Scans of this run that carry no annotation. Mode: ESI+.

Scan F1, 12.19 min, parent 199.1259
strong (>30%): 181.1155
medium (5-30%): 138.0616 153.0481 169.0792 182.1192 183.1138
weak (<5%): 173.0388

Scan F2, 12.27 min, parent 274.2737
strong (>30%): 274.2723
medium (5-30%): 116.0427 123.1209 124.0857 148.0859 164.8541 189.1117 204.9449 208.8818 220.8860 230.1405 230.2477 231.1323 245.9139 254.2455 256.2662 272.1614 272.1861

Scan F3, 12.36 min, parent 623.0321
strong (>30%): 477.9896 540.0057 623.0322
medium (5-30%): 289.9433 331.9534 351.9604 393.9693 413.9756 415.9720 455.9855 475.9942 541.0068 558.0163
weak (<5%): 290.9275 353.9573 373.9608 395.9684 457.9825

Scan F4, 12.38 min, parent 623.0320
strong (>30%): 477.9869 540.0059 558.0172 623.0316
medium (5-30%): 287.9467 289.9425 291.9392 329.9579 331.9535 351.9599 353.9550 393.9702 413.9784 415.9716 455.9861 457.9827 475.9929 541.0070

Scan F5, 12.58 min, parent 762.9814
strong (>30%): 602.0234 677.9557 695.9725 721.9596 739.9684
medium (5-30%): 282.8812 477.9946 539.9986 582.0229 622.0276 675.9712 693.9683 696.9868 705.9815 713.9904 719.0011 722.9475 737.9581

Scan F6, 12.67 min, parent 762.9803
strong (>30%): 602.0234 677.9646 695.9738 721.9509 739.9687
medium (5-30%): 248.9015 455.9838 482.0043 540.0055 622.0292 678.9793 693.9635 696.9791 705.9796 711.9705 713.9963 719.9426 740.9690

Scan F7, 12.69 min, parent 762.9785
strong (>30%): 540.0075 602.0226 677.9639 695.9788 721.9583 739.9664
medium (5-30%): 230.8889 250.9351 393.9746 502.0087 603.0393 622.0304 675.9580 678.9718 693.9649 696.9866 722.9669 740.9785

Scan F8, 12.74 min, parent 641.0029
strong (>30%): 602.0201 622.0282
medium (5-30%): 250.9410 282.8882 290.0851 461.7828

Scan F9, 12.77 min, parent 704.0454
strong (>30%): 644.0128
medium (5-30%): 116.9720 310.8481 394.7927 579.1246 602.0127 621.9622 622.0318 645.0103 677.9714

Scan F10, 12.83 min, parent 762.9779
strong (>30%): 602.0266 622.0332 677.9603 695.9759 721.9476 739.9627
medium (5-30%): 393.9624 475.9911 540.0046 564.0306 603.0198 675.9590 693.9612 696.9750 705.9826 711.9766 722.9614 740.9631

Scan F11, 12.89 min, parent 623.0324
strong (>30%): 477.9887 540.0057 558.0170 623.0306
medium (5-30%): 289.9436 331.9531 351.9587 353.9557 393.9703 413.9768 415.9723 455.9864 457.9809 475.9925 541.0102
weak (<5%): 290.9276 333.9498 373.9638

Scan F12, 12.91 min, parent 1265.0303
strong (>30%): 644.0135
medium (5-30%): 622.0263 645.0125

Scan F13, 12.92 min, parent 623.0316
strong (>30%): 477.9878 540.0049 558.0165 623.0313
medium (5-30%): 331.9546 351.9605 393.9707 413.9765 415.9728 455.9859 457.9810 475.9943 541.0079
weak (<5%): 125.9919 289.9432 353.9549 395.9677 478.9869

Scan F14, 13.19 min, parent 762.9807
strong (>30%): 540.0074 602.0219 677.9661 695.9774 721.9517 739.9640
medium (5-30%): 477.9878 502.0172 603.0265 622.0150 675.9623 678.9712 693.9741 696.9850 705.9741 711.9741 722.9518 740.9655

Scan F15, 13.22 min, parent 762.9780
strong (>30%): 602.0208 677.9614 695.9703 721.9576 739.9600
medium (5-30%): 455.9839 477.9879 520.0040 539.9999 582.0125 603.0247 622.0308 678.9836 693.9603 696.9623 711.9814 737.9530 740.9659

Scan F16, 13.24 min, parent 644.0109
strong (>30%): 602.0181 644.0068
medium (5-30%): 165.9708 179.1856 373.9716 393.9617 476.9804 510.4179 517.9993 540.0104 553.0702 582.0234 603.0146

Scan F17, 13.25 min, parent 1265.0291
strong (>30%): 644.0131
medium (5-30%): 622.0308 645.0175
weak (<5%): 623.0383 921.9974

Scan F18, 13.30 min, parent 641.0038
strong (>30%): 602.0198
medium (5-30%): 533.8646 582.0039 603.0208 641.0055

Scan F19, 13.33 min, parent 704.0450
strong (>30%): 644.0120
medium (5-30%): 308.9454 602.0153 645.0139 685.9716

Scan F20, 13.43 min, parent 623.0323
strong (>30%): 477.9890 540.0054 558.0165 623.0308
medium (5-30%): 289.9432 331.9528 351.9600 393.9705 413.9763 415.9706 455.9879 457.9835 475.9929 478.9857 541.0077
weak (<5%): 287.9479

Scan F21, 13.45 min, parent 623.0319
strong (>30%): 477.9899 540.0060 623.0313
medium (5-30%): 289.9443 331.9532 351.9599 393.9714 413.9766 415.9724 455.9879 457.9825 475.9929 541.0089 558.0175
weak (<5%): 287.9477 291.9387 329.9597 333.9486

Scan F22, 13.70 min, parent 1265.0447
strong (>30%): 644.0065
medium (5-30%): 622.0396 645.0171
weak (<5%): 446.0307

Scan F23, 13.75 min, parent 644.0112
strong (>30%): 602.0217 644.0085
medium (5-30%): 331.2163 414.8524 540.0137 559.0215 582.0263 603.0192

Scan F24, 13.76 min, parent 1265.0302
strong (>30%): 644.0117
medium (5-30%): 622.0165 645.0181
weak (<5%): 623.0328 991.4354

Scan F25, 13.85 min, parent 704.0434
strong (>30%): 644.0129
medium (5-30%): 192.0278 375.8419 396.0198 582.0100 602.0202 622.0359 645.0052
weak (<5%): 453.7860 570.7369

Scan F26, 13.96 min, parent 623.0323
strong (>30%): 477.9895 540.0063 558.0178 623.0322
medium (5-30%): 289.9427 331.9538 351.9591 353.9563 393.9707 413.9772 415.9734 455.9871 457.9836 475.9936 541.0095
weak (<5%): 333.9502 395.9675 478.9888

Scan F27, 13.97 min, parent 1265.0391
strong (>30%): 644.0106
medium (5-30%): 622.0312 623.0397 645.0199 646.0403
weak (<5%): 410.8962

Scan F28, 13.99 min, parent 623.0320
strong (>30%): 477.9901 540.0060 558.0172 623.0327
medium (5-30%): 289.9445 331.9532 351.9596 393.9703 413.9769 415.9727 455.9872 457.9840 475.9942 541.0097
weak (<5%): 291.9402 373.9661 395.9663 478.9868

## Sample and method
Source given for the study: Chordata
Instrument: maXis
Health: no disease reported
Method: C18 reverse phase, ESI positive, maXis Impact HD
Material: feces (bile acid extract)
Extract: methanol (100%)
Animal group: birds
Dataset: TEST Bile Acids
